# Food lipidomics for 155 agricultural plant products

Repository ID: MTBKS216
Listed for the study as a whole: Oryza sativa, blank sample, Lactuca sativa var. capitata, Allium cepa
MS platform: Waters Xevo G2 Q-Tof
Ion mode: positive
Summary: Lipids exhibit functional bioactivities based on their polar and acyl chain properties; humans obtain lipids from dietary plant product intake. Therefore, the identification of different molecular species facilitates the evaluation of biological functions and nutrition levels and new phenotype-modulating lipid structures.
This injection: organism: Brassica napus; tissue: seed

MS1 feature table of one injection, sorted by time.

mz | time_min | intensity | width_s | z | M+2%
151.102 | 1.58 | 5.1e2 | 3 | - | -
149.027 | 1.59 | 8.8e2 | 3 | - | -
284.327 | 1.59 | 7.4e2 | 2 | - | -
156.114 | 1.59 | 3.2e2 | 5 | - | -
198.097 | 1.59 | 4.2e2 | 2 | - | -
392.288 | 1.60 | 3.2e2 | 3 | - | -
305.248 | 1.60 | 7.0e2 | 2 | - | -
127.111 | 1.60 | 4.7e2 | 1 | - | -
163.135 | 1.60 | 4.1e2 | 2 | - | -
298.277 | 1.60 | 3.1e2 | 3 | - | -
279.163 | 1.61 | 1.1e3 | 2 | - | -
255.231 | 1.62 | 4.9e2 | 5 | - | -
151.094 | 1.62 | 4.2e2 | 2 | - | -
297.238 | 1.62 | 4.1e2 | 2 | - | -
193.150 | 1.62 | 3.8e2 | 5 | - | -
328.996 | 1.62 | 3.2e2 | 2 | - | -
102.092 | 1.63 | 4.9e2 | 1 | - | -
504.344 | 1.63 | 3.4e2 | 2 | - | -
103.952 | 1.63 | 6.4e2 | 3 | - | -
145.991 | 1.63 | 6.6e2 | 1 | - | -
199.177 | 1.63 | 5.1e2 | 3 | - | -
121.124 | 1.63 | 3.7e2 | 3 | - | -
328.283 | 1.63 | 3.4e2 | 4 | - | -
261.243 | 1.64 | 5.0e2 | 5 | - | -
301.222 | 1.64 | 3.7e2 | 3 | - | -
117.092 | 1.64 | 3.3e2 | 2 | - | -
119.090 | 1.64 | 4.2e2 | 2 | - | -
157.092 | 1.64 | 3.5e2 | 4 | - | -
179.063 | 1.64 | 3.3e2 | 2 | - | -
207.156 | 1.64 | 3.2e2 | 3 | - | -
107.072 | 1.65 | 3.2e2 | 1 | - | -
279.154 | 1.65 | 7.2e2 | 3 | - | -
194.117 | 1.65 | 3.2e2 | 2 | - | -
482.411 | 1.65 | 3.1e2 | 2 | - | -
205.085 | 1.66 | 4.0e2 | 4 | - | -
215.020 | 1.66 | 3.2e2 | 3 | - | -
307.260 | 1.66 | 4.4e2 | 2 | - | -
658.510 | 1.66 | 6.7e2 | 3 | - | -
438.364 | 1.66 | 4.7e2 | 2 | - | -
114.091 | 1.66 | 3.6e2 | 2 | - | -
283.263 | 1.66 | 3.2e2 | 2 | - | -
199.173 | 1.67 | 1.0e3 | 3 | - | -
403.233 | 1.67 | 8.4e2 | 5 | - | -
151.097 | 1.67 | 5.9e2 | 3 | - | -
522.347 | 1.68 | 5.2e2 | 3 | - | -
275.254 | 1.68 | 4.7e2 | 2 | - | -
199.170 | 1.68 | 1.0e3 | 2 | - | -
105.955 | 1.68 | 7.4e2 | 1 | - | -
198.099 | 1.68 | 3.9e2 | 2 | - | -
297.248 | 1.68 | 3.7e2 | 2 | - | -
114.092 | 1.69 | 6.8e2 | 2 | - | -
304.298 | 1.69 | 5.4e2 | 2 | - | -
179.071 | 1.69 | 4.5e2 | 6 | - | -
504.320 | 1.69 | 5.8e2 | 2 | - | -
194.117 | 1.69 | 4.3e2 | 1 | - | -
287.224 | 1.69 | 1.5e3 | 5 | - | -
119.096 | 1.69 | 6.6e2 | 2 | - | -
195.129 | 1.69 | 4.5e2 | 3 | - | -
228.198 | 1.70 | 1.2e3 | 5 | - | -
117.089 | 1.70 | 3.8e2 | 5 | - | -
418.245 | 1.71 | 4.2e2 | 3 | - | -
658.517 | 1.71 | 3.6e2 | 2 | - | -
139.051 | 1.71 | 3.6e2 | 4 | - | -
267.151 | 1.71 | 7.7e2 | 2 | - | -
305.256 | 1.71 | 5.0e2 | 3 | - | -
195.123 | 1.71 | 4.7e2 | 3 | - | -
304.256 | 1.71 | 3.8e2 | 3 | - | -
111.117 | 1.72 | 4.4e2 | 5 | - | -
275.263 | 1.72 | 4.0e2 | 3 | - | -
482.400 | 1.72 | 3.8e2 | 2 | - | -
702.537 | 1.72 | 3.2e2 | 3 | - | -
391.284 | 1.72 | 8.6e2 | 2 | - | -
139.043 | 1.72 | 4.7e2 | 4 | - | -
107.073 | 1.72 | 4.2e2 | 4 | - | -
279.157 | 1.73 | 8.4e2 | 3 | - | -
478.308 | 1.73 | 3.9e2 | 2 | - | -
391.289 | 1.73 | 7.2e2 | 3 | - | -
111.120 | 1.73 | 5.7e2 | 1 | - | -
539.347 | 1.73 | 5.5e2 | 4 | - | -
285.239 | 1.73 | 4.4e2 | 1 | - | -
237.167 | 1.73 | 3.9e2 | 1 | - | -
340.392 | 1.74 | 8.9e2 | 2 | - | -
156.111 | 1.74 | 6.0e2 | 1 | - | -
614.471 | 1.74 | 3.5e2 | 2 | - | -
258.119 | 1.74 | 3.2e2 | 3 | - | -
199.167 | 1.75 | 1.0e3 | 3 | - | -
305.250 | 1.75 | 8.0e2 | 2 | - | -
145.983 | 1.75 | 3.8e2 | 4 | - | -
328.270 | 1.75 | 3.1e2 | 4 | - | -
139.047 | 1.75 | 6.5e2 | 4 | - | -
195.126 | 1.75 | 4.8e2 | 1 | - | -
319.277 | 1.75 | 5.7e2 | 1 | - | -
121.121 | 1.75 | 4.6e2 | 7 | - | -
504.320 | 1.75 | 4.4e2 | 3 | 1 | -
279.233 | 1.75 | 4.1e2 | 5 | - | -
267.143 | 1.75 | 3.5e2 | 2 | - | -
179.068 | 1.75 | 3.2e2 | 5 | - | -
193.143 | 1.76 | 5.8e2 | 2 | - | -
275.255 | 1.76 | 4.7e2 | 2 | - | -
107.070 | 1.76 | 4.6e2 | 4 | - | -
227.207 | 1.76 | 3.3e2 | 2 | - | -
297.240 | 1.76 | 6.5e2 | 2 | - | -
127.117 | 1.76 | 4.1e2 | 1 | - | -
171.123 | 1.77 | 4.2e2 | 2 | - | -
299.263 | 1.77 | 3.3e2 | 2 | - | -
199.174 | 1.78 | 9.7e2 | 2 | - | -
195.123 | 1.78 | 4.0e2 | 7 | - | -
255.230 | 1.78 | 3.9e2 | 2 | - | -
121.124 | 1.78 | 3.4e2 | 3 | - | -
190.959 | 1.78 | 1.7e3 | 3 | - | -
253.220 | 1.78 | 6.0e2 | 3 | - | -
237.168 | 1.78 | 3.8e2 | 2 | - | -
482.407 | 1.78 | 3.4e2 | 4 | - | -
279.159 | 1.78 | 1.0e3 | 8 | - | -
391.286 | 1.78 | 9.5e2 | 4 | - | -
275.261 | 1.78 | 8.7e2 | 3 | - | -
234.058 | 1.78 | 5.7e2 | 3 | - | -
163.135 | 1.79 | 3.9e2 | 2 | - | -
418.244 | 1.79 | 4.5e2 | 3 | - | -
282.279 | 1.79 | 4.2e2 | 3 | - | -
258.118 | 1.79 | 4.0e2 | 3 | - | -
145.988 | 1.79 | 3.2e2 | 2 | - | -
207.157 | 1.80 | 5.8e2 | 1 | - | -
119.092 | 1.80 | 4.2e2 | 2 | - | -
166.960 | 1.80 | 3.2e2 | 7 | - | -
199.172 | 1.81 | 9.6e2 | 3 | - | -
299.256 | 1.81 | 4.1e2 | 2 | - | -
155.974 | 1.81 | 3.7e2 | 2 | - | -
139.050 | 1.81 | 3.4e2 | 3 | - | -
622.369 | 1.81 | 3.3e2 | 2 | - | -
251.184 | 1.82 | 1.2e3 | 8 | - | -
275.258 | 1.82 | 4.8e2 | 4 | - | -
279.233 | 1.82 | 3.2e2 | 2 | - | -
267.147 | 1.82 | 3.7e2 | 5 | - | -
509.284 | 1.84 | 5.7e2 | 3 | - | -
545.341 | 1.84 | 4.4e2 | 4 | - | -
546.370 | 1.84 | 4.0e2 | 3 | - | -
228.234 | 1.86 | 1.9e3 | 3 | - | -
293.180 | 1.86 | 5.4e2 | 4 | - | -
603.395 | 1.86 | 4.4e2 | 4 | - | -
519.335 | 1.86 | 3.1e2 | 2 | - | -
526.431 | 1.86 | 3.1e2 | 4 | - | -
190.959 | 1.87 | 1.9e3 | 7 | - | -
114.092 | 1.88 | 5.0e2 | 8 | - | -
102.092 | 1.88 | 3.5e2 | 2 | - | -
463.128 | 1.88 | 8.8e2 | 1 | - | -
172.132 | 1.88 | 8.0e2 | 5 | - | -
328.999 | 1.88 | 4.7e2 | 1 | - | -
311.295 | 1.88 | 3.5e2 | 4 | - | -
281.247 | 1.88 | 3.2e2 | 2 | - | -
155.108 | 1.88 | 3.2e2 | 3 | - | -
172.136 | 1.88 | 7.4e2 | 3 | - | -
267.153 | 1.88 | 4.5e2 | 3 | - | -
506.337 | 1.88 | 3.5e2 | 1 | - | -
228.197 | 1.89 | 1.7e3 | 6 | - | -
269.247 | 1.89 | 5.7e2 | 3 | - | -
151.100 | 1.89 | 4.1e2 | 2 | - | -
497.344 | 1.89 | 1.0e3 | 2 | - | -
139.045 | 1.89 | 5.4e2 | 5 | - | -
269.242 | 1.89 | 4.1e2 | 2 | - | -
309.227 | 1.89 | 3.9e2 | 3 | - | -
614.478 | 1.89 | 3.8e2 | 4 | - | -
424.364 | 1.90 | 6.9e2 | 1 | - | -
658.525 | 1.90 | 4.3e2 | 1 | - | -
119.089 | 1.90 | 3.9e2 | 1 | - | -
111.118 | 1.90 | 3.7e2 | 3 | - | -
205.088 | 1.90 | 4.9e2 | 2 | - | -
305.256 | 1.90 | 4.6e2 | 2 | - | -
275.252 | 1.90 | 4.5e2 | 5 | - | -
391.285 | 1.91 | 1.1e3 | 2 | - | -
570.460 | 1.91 | 4.7e2 | 1 | - | -
405.267 | 1.91 | 3.6e2 | 2 | - | -
293.187 | 1.91 | 5.4e2 | 3 | - | -
380.328 | 1.91 | 4.0e2 | 3 | - | -
234.055 | 1.91 | 3.7e2 | 2 | - | -
114.096 | 1.91 | 3.2e2 | 2 | - | -
199.169 | 1.92 | 9.8e2 | 7 | - | -
129.103 | 1.92 | 9.6e2 | 8 | - | -
658.497 | 1.92 | 5.9e2 | 2 | - | -
330.298 | 1.92 | 4.5e2 | 2 | - | -
105.954 | 1.92 | 4.7e2 | 5 | - | -
143.110 | 1.92 | 4.1e2 | 2 | - | -
282.283 | 1.92 | 3.2e2 | 2 | - | -
145.987 | 1.93 | 5.6e2 | 2 | - | -
139.041 | 1.93 | 5.4e2 | 2 | - | -
482.393 | 1.93 | 4.4e2 | 1 | - | -
207.159 | 1.93 | 3.9e2 | 2 | - | -
418.235 | 1.94 | 5.4e2 | 5 | - | -
219.175 | 1.94 | 3.2e2 | 4 | - | -
552.368 | 1.94 | 5.4e2 | 3 | - | -
392.282 | 1.94 | 4.9e2 | 2 | - | -
179.070 | 1.94 | 4.7e2 | 5 | - | -
407.277 | 1.94 | 4.7e2 | 3 | - | -
391.282 | 1.96 | 1.1e3 | 18 | - | -
207.155 | 1.96 | 3.4e2 | 2 | - | -
282.278 | 1.96 | 3.2e2 | 2 | - | -
289.276 | 1.96 | 7.3e2 | 2 | - | -
121.124 | 1.96 | 4.4e2 | 5 | - | -
287.228 | 1.96 | 4.2e2 | 4 | - | -
190.956 | 1.96 | 1.1e3 | 1 | - | -
